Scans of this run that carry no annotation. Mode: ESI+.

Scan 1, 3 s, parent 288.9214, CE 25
mz|Intensity
90.9769|100
220.9341|58

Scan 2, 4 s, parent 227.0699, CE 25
mz|Intensity
84.9601|54
90.9769|100
102.9705|9
120.9808|3
125.0959|3
125.9861|26
143.9965|40
145.0169|3
158.9637|17
162.0072|5
163.0027|3
163.0273|12
167.0126|8
167.0703|2
181.0374|3
186.0429|5
191.1062|4
209.1177|2

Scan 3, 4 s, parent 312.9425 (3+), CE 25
mz|Intensity
81.0701|8
83.0858|5
85.1015|4
90.9769|10
95.0855|9
97.1013|5
109.1014|5
220.9047|6
230.8898|20
235.2046|4
239.2364|5
248.9002|100
257.2460|6
266.9106|63
271.2266|28
271.9155|19
289.9279|9
290.9465|6

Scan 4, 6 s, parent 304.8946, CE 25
mz|Intensity
80.9482|5
90.9770|100
91.9891|2
95.0856|3
106.9509|22
107.9668|3
120.8680|3
125.8632|3
155.9727|3
164.9202|7
216.8198|4
234.9361|2
236.9062|14
240.9144|4
258.8829|8
263.0984|2
287.1638|5

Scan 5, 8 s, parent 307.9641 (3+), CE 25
mz|Intensity
88.1123|18
90.9770|81
202.8951|36
220.9055|81
225.9121|24
226.8923|40
238.9159|22
243.9209|100
244.9029|29
258.8923|20
261.9300|16
262.8881|19
266.9293|48
267.9210|20
284.9373|32
285.0081|19
290.2123|15
325.8722|18

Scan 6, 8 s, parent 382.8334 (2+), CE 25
mz|Intensity
80.9480|6
81.0702|5
90.9771|11
109.1012|3
145.8919|3
184.8889|12
214.7217|3
214.7417|3
246.8591|22
246.9446|6
264.8694|16
276.8640|3
301.8141|3
314.8458|100
332.8573|3
336.8923|3
360.0295|3
400.3046|3

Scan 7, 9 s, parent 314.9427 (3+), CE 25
mz|Intensity
90.9770|21
121.1017|9
139.1116|11
184.8886|60
185.1168|11
203.1273|69
232.8911|10
246.8593|76
250.9008|79
259.1904|39
264.8695|71
268.9110|100
273.9172|12
280.2345|20
286.9222|9
287.8846|10
291.9263|14
298.2437|20

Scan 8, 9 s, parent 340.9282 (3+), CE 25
mz|Intensity
80.9483|100
90.9769|70
95.0857|9
146.9117|31
158.9638|12
164.9220|50
178.9017|32
204.9544|54
232.9089|85
233.6878|9
263.2375|8
266.8918|12
272.8697|11
272.9427|24
281.2467|12
299.0616|30
299.2571|42
359.0286|8

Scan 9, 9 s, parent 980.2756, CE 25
mz|Intensity
90.9770|41
94.0794|17
167.0559|23
174.0150|20
196.0705|18
214.1636|25
214.1846|40
225.0424|25
239.0959|58
241.7302|18
299.0622|100
355.0688|73
359.0293|82
415.0338|20
429.0903|38
772.3734|18
773.7360|19

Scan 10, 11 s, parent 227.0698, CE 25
mz|Intensity
84.9601|36
90.9770|100
102.9706|6
125.0960|3
125.9862|17
143.9966|25
145.0167|3
158.9638|16
162.0069|4
163.0274|8
167.0125|5
186.0430|4
191.1063|2

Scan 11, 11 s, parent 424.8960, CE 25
mz|Intensity
80.9481|6
90.9769|56
95.0857|3
96.9220|4
102.1275|3
107.9667|2
158.9637|4
164.9203|3
220.9341|100
226.9515|4
239.1487|2
288.9210|69
328.8633|4
355.8736|2
356.8469|7
374.8607|4
378.8396|3

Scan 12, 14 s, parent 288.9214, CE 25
mz|Intensity
90.9769|100
220.9341|60

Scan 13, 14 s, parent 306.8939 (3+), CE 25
mz|Intensity
80.9481|2
88.1124|3
90.9769|100
107.9668|3
158.9635|9
164.9199|4
215.0587|4
216.8978|10
238.9067|23
242.8879|3
246.8589|6
260.8861|8
261.1840|2
264.8704|5
266.8900|3
275.2013|2
285.6624|2
289.1783|6

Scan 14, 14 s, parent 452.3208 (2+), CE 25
mz|Intensity
80.9484|26
82.9454|17
89.0600|39
90.9769|77
107.9672|22
133.0853|16
145.1223|78
155.0703|30
163.1327|100
217.1069|43
239.1490|35
255.1592|42
273.1691|26
315.8484|18
316.8688|35
317.1956|92
365.8022|32
384.8502|17

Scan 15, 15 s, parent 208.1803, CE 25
mz|Intensity
84.9601|100
102.9705|16
120.9809|6
125.9862|46
139.1226|8
143.9966|73
149.0234|3
162.0071|10
163.0278|3
165.1385|4
167.0126|14
186.0432|6
190.1220|3
208.1813|72

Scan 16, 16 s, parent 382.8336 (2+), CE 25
mz|Intensity
75.1863|3
80.9481|10
82.9450|3
90.9768|13
95.0853|4
110.9629|3
184.8880|12
215.6232|3
246.8590|24
246.9441|12
252.8884|3
264.8700|17
294.8752|3
314.8458|100
355.8718|4
360.0289|4
382.8368|4
456.0733|3

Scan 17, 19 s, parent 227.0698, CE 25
mz|Intensity
84.9601|25
90.9769|100
102.9703|4
125.9862|12
143.9966|21
158.9637|17
162.0067|3
163.0273|6
167.0127|5
186.0428|3

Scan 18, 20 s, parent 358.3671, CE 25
mz|Intensity
80.9482|1
90.9769|5
97.1001|1
106.0862|1
107.9665|1
152.9468|1
161.0181|1
168.9637|2
220.8505|1
220.9337|3
221.9374|2
222.9334|1
248.9000|1
289.9240|1
290.9800|1
298.8772|6
339.9038|1
358.3675|100

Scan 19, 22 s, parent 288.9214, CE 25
mz|Intensity
90.9770|100
220.9341|58

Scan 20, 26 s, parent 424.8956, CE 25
mz|Intensity
80.9483|3
90.9770|53
96.9222|4
158.9639|3
164.9202|2
216.1352|2
220.9341|100
226.9515|4
288.9212|76
328.8642|4
356.8486|6
374.8594|3
378.8389|4

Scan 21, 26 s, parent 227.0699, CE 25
mz|Intensity
84.9601|25
90.9770|100
102.9704|4
125.0959|3
125.9862|12
143.9966|21
158.9639|15
162.0071|3
163.0274|6
167.0126|5
186.0431|2
191.1061|2

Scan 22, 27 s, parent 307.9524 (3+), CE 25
mz|Intensity
80.9482|12
90.9772|100
177.5651|12
202.8947|20
213.7408|20
220.9063|63
226.8930|49
238.9160|18
242.9084|17
243.9206|76
244.9035|40
258.8919|28
266.9291|41
284.9370|52
290.2144|15
301.8505|13
307.9546|22
562.6296|13

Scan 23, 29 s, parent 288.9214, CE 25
mz|Intensity
90.9769|100
220.9341|55

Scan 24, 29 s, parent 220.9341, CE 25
mz|Intensity
90.9769|100

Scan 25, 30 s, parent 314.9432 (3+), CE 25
mz|Intensity
80.9481|13
90.9770|31
139.1117|15
184.8884|51
185.1167|11
203.1274|85
232.8900|12
246.8589|60
246.9454|15
250.9006|82
259.1904|53
264.8694|61
268.9111|100
273.9173|14
280.2340|22
287.8850|14
291.9273|12
298.2467|21

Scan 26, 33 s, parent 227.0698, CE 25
mz|Intensity
84.9601|27
90.9769|100
102.9704|4
125.0960|3
125.9861|12
143.9965|21
158.9637|16
162.0072|3
163.0272|6
167.0126|4
186.0423|2
191.1063|2

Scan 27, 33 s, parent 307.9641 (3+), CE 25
mz|Intensity
90.9770|100
202.8953|19
220.9061|47
226.8934|26
238.9157|12
243.9221|63
244.9040|33
258.8932|14
261.9321|14
263.2399|12
266.9311|26
267.9207|12
270.9107|10
273.1350|12
284.9355|43
285.0100|16
290.1815|19
290.2128|13

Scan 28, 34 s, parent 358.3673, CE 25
mz|Intensity
80.9481|1
82.9449|1
90.9769|7
128.9658|1
161.0179|1
168.9629|1
170.9574|1
194.1565|1
207.7945|1
220.9336|4
221.9373|2
289.9255|1
298.8782|4
298.9147|1
316.8860|1
330.8967|1
341.2323|1
358.3675|100

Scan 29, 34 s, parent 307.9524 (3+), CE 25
mz|Intensity
90.9769|100
158.9631|13
192.1373|11
202.8953|17
214.5251|17
220.9056|46
226.8923|46
242.9087|12
243.9222|37
244.9033|27
258.8949|22
262.8856|10
266.9266|37
273.1323|10
284.9378|33
285.0090|14
290.2142|11
307.9521|15

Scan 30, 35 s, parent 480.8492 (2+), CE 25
mz|Intensity
80.9484|11
90.9770|61
95.0857|12
110.9085|7
123.0806|6
194.9351|7
217.8813|8
217.9032|6
220.9354|30
262.9224|39
282.9044|100
300.9142|31
323.9283|9
344.8639|8
350.8918|68
412.8642|33
430.8743|8
859.3920|7

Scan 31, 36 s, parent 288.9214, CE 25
mz|Intensity
90.9769|100
220.9340|59

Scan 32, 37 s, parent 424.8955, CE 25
mz|Intensity
80.9482|3
85.1011|2
90.9769|55
95.0860|3
96.9220|4
102.1281|2
158.9647|2
164.9194|2
220.9340|100
239.1491|2
261.9623|2
288.9211|75
294.8761|3
328.8639|5
356.8458|7
374.8578|3
378.8401|4

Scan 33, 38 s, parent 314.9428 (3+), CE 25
mz|Intensity
80.9481|10
90.9769|18
139.1113|11
184.8889|29
185.1170|11
203.1276|60
214.7536|10
232.8904|15
246.8594|41
246.9456|9
250.9003|77
259.1898|38
264.8694|37
268.9107|100
273.9169|13
280.2341|12
291.9267|12
298.2463|18

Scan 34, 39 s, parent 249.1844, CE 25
mz|Intensity
81.0703|13
90.9770|12
93.0704|10
95.0859|16
107.0859|10
109.0656|8
119.0855|14
121.1009|11
123.0814|9
124.0875|8
133.1013|11
135.1167|12
147.1168|14
189.1631|17
213.1635|16
231.1749|20
231.2107|13
249.1870|100

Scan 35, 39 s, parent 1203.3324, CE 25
mz|Intensity
81.8681|23
90.9767|81
167.0553|61
221.0835|26
225.0424|57
239.0949|94
240.0966|26
281.0518|36
299.0615|100
301.8676|23
355.0689|68
359.0300|61
370.0878|25
415.0381|35
429.0903|40
464.0837|27
842.7241|27
1178.0870|29

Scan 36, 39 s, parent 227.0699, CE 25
mz|Intensity
84.9601|26
90.9769|100
102.9704|4
125.0962|2
125.9861|12
143.9965|20
158.9638|15
162.0072|3
163.0275|7
167.0126|4
186.0433|2
191.1048|2

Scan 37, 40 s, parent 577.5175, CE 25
mz|Intensity
81.0702|16
83.0861|13
85.1013|7
90.9766|10
95.0858|19
97.1011|8
109.1014|12
111.1172|4
121.1011|4
123.1166|8
135.1167|6
239.0939|5
239.2367|8
247.2419|4
265.2520|8
288.9210|5
355.0686|3
577.5153|100

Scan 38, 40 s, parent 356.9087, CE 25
mz|Intensity
80.9481|2
90.9769|59
158.9637|3
220.9340|100
226.9515|3
288.9212|47
328.8616|4

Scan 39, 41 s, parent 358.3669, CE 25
mz|Intensity
80.9483|2
82.9455|1
90.9769|7
95.0855|1
161.0180|1
168.9642|1
170.0023|1
220.9341|3
221.9374|2
289.9258|1
290.0074|1
290.9739|1
298.8786|6
298.9149|1
316.8912|1
330.8962|1
340.3539|1
358.3674|100

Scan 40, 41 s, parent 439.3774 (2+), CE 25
mz|Intensity
81.0705|59
83.0860|24
85.1014|41
90.9769|100
95.0862|63
97.1016|16
102.1280|24
109.1012|66
155.1434|25
158.9641|17
183.1742|67
217.6005|17
220.9343|50
288.9218|23
308.9163|18
371.9785|25
383.1410|35
389.8380|14

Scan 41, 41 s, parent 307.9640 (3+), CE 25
mz|Intensity
90.9770|100
202.8950|14
220.9055|33
224.8960|12
226.8923|32
242.9070|15
243.9213|40
244.9038|18
258.8957|14
261.9295|10
262.8864|13
266.9291|27
273.1335|11
284.9370|47
285.0069|17
325.8721|10
536.0527|10
851.7177|10

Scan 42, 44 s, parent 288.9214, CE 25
mz|Intensity
90.9769|100
220.9341|47

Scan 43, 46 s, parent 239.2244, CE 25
mz|Intensity
102.1279|100

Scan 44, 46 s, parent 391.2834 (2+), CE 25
mz|Intensity
80.9483|38
82.9453|18
89.5450|2
109.3567|3
132.6976|3
149.0231|100
167.0337|31
214.8164|5
250.8056|3
272.9487|3
308.7641|4
310.7593|9
325.4298|3
350.0106|5
350.9966|6
363.8507|3
540.6063|3
644.7855|3

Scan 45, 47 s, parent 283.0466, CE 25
mz|Intensity
80.9482|6
81.0701|4
89.0600|16
95.0859|4
109.1015|6
121.1011|5
133.0859|14
152.0565|72
164.9199|10
164.9322|4
213.7323|7
219.1743|4
222.8797|5
226.0446|100
237.1847|5
247.1697|13
265.1800|27
265.2161|18

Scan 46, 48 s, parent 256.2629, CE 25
mz|Intensity
80.9482|100
82.9453|35
138.9062|14
140.9032|15
196.8650|4
198.8617|12
256.2629|36

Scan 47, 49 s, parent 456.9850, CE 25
mz|Intensity
80.9482|19
96.9220|24
98.9195|6
102.0918|5
164.0289|14
165.0329|4
184.0731|61
185.0767|23
222.8686|2
226.0453|21
226.0680|3
256.8202|3
272.7947|3
399.0264|100
440.0547|2
456.9858|2

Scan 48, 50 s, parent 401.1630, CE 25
mz|Intensity
80.9482|44
90.9769|8
184.0732|6
194.0221|6
196.8648|8
206.8935|25
207.0946|7
216.9223|34
226.0447|22
227.0478|5
249.0604|29
265.0341|14
265.1565|8
266.1646|8
298.1365|100
309.1134|44
368.1828|5
401.1669|14

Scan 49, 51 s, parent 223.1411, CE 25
mz|Intensity
96.9220|4
136.0756|1
165.0545|1
182.0810|1
223.1412|100

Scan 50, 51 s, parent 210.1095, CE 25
mz|Intensity
106.0864|78
118.0863|16
146.0186|33
150.0550|10
210.1098|100

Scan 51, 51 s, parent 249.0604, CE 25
mz|Intensity
112.8957|3
117.9874|1
249.0604|100

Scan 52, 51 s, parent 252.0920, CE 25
mz|Intensity
192.1020|1
194.0218|2
207.0947|8
211.0526|1
235.0797|3
237.0687|21
252.0919|100

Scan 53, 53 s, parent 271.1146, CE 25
mz|Intensity
135.0026|98
271.1144|100

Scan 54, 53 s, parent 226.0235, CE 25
mz|Intensity
90.9770|89
138.1275|3
158.9637|15
166.1231|2
167.0314|3
183.0911|5
184.0947|6
184.1330|7
211.1225|100
226.0237|15

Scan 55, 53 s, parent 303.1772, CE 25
mz|Intensity
166.9505|2
303.1770|100

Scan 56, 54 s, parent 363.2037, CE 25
mz|Intensity
90.9769|96
102.0913|5
123.1167|3
158.9638|100
176.0399|5
176.0659|10
192.0390|2
209.9964|3
210.0497|40
226.0233|3
226.0445|8
226.9509|35
226.9751|3
227.0272|18
227.0483|18
228.0235|3
296.0646|3
346.1576|6

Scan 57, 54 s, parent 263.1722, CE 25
mz|Intensity
88.0762|4
173.0804|5
200.2003|17
201.2039|100
245.2301|10
263.1746|57

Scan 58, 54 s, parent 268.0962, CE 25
mz|Intensity
136.0615|100
174.0547|13
226.1416|2
253.1695|24

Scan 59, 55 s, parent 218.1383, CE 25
mz|Intensity
88.0761|46
106.0864|61
200.2007|100

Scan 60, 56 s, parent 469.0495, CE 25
mz|Intensity
81.0695|4
85.1004|4
96.9215|4
112.8959|100
114.8924|4
122.9244|23
135.0021|5
180.0020|9
184.0715|4
192.0388|5
208.0130|4
248.8695|13
249.0591|6
264.8435|18
265.0061|4
265.0345|18
299.2029|6
417.3163|4

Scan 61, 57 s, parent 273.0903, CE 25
mz|Intensity
273.0900|100
273.1649|4
273.2607|4

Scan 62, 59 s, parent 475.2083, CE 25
mz|Intensity
96.9217|2
112.8959|9
114.8928|3
122.9239|2
135.0026|9
135.9761|5
150.9762|4
180.0025|3
195.9758|2
203.1825|1
213.0745|1
265.0321|2
270.9746|4
280.9306|2
281.0076|2
349.1010|1
475.2057|100

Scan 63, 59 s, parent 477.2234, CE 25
mz|Intensity
102.1279|100
477.2222|4

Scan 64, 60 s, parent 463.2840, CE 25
mz|Intensity
88.1124|100
463.2870|21

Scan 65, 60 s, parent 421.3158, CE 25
mz|Intensity
376.2584|100
394.2688|2
421.3162|5

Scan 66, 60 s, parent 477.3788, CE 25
mz|Intensity
102.1279|100

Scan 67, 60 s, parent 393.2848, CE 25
mz|Intensity
376.2585|100

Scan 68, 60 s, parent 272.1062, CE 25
mz|Intensity
106.0864|2
132.1019|2
135.9771|4
146.1173|3
176.1508|1
212.1641|2
214.0051|2
228.2318|1
237.1839|1
254.2106|2
254.2480|4
272.1063|100

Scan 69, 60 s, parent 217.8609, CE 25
mz|Intensity
88.0761|51
106.0864|56
200.2006|100
201.0937|27

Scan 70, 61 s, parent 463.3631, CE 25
mz|Intensity
88.1124|100
463.3694|2

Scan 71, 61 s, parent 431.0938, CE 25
mz|Intensity
90.9768|2
91.0544|6
96.9219|4
112.8958|2
133.0645|2
158.9637|2
180.0565|2
181.0644|15
216.1228|3
217.1250|2
226.9514|4
257.0951|6
273.0904|11
274.0982|62
431.0938|100

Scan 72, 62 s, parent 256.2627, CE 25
mz|Intensity
88.0761|2
102.0916|2
120.0032|2
213.1010|1
214.1049|2
215.0819|1
256.2627|100

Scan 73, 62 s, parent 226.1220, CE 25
mz|Intensity
166.0648|5
167.0682|8
183.0910|13
184.0948|32
211.1225|100

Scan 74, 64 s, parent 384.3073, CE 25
mz|Intensity
384.3073|100

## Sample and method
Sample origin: Homo sapiens
Instrument: ABI Sciex 6600 TripleTOF
Sample: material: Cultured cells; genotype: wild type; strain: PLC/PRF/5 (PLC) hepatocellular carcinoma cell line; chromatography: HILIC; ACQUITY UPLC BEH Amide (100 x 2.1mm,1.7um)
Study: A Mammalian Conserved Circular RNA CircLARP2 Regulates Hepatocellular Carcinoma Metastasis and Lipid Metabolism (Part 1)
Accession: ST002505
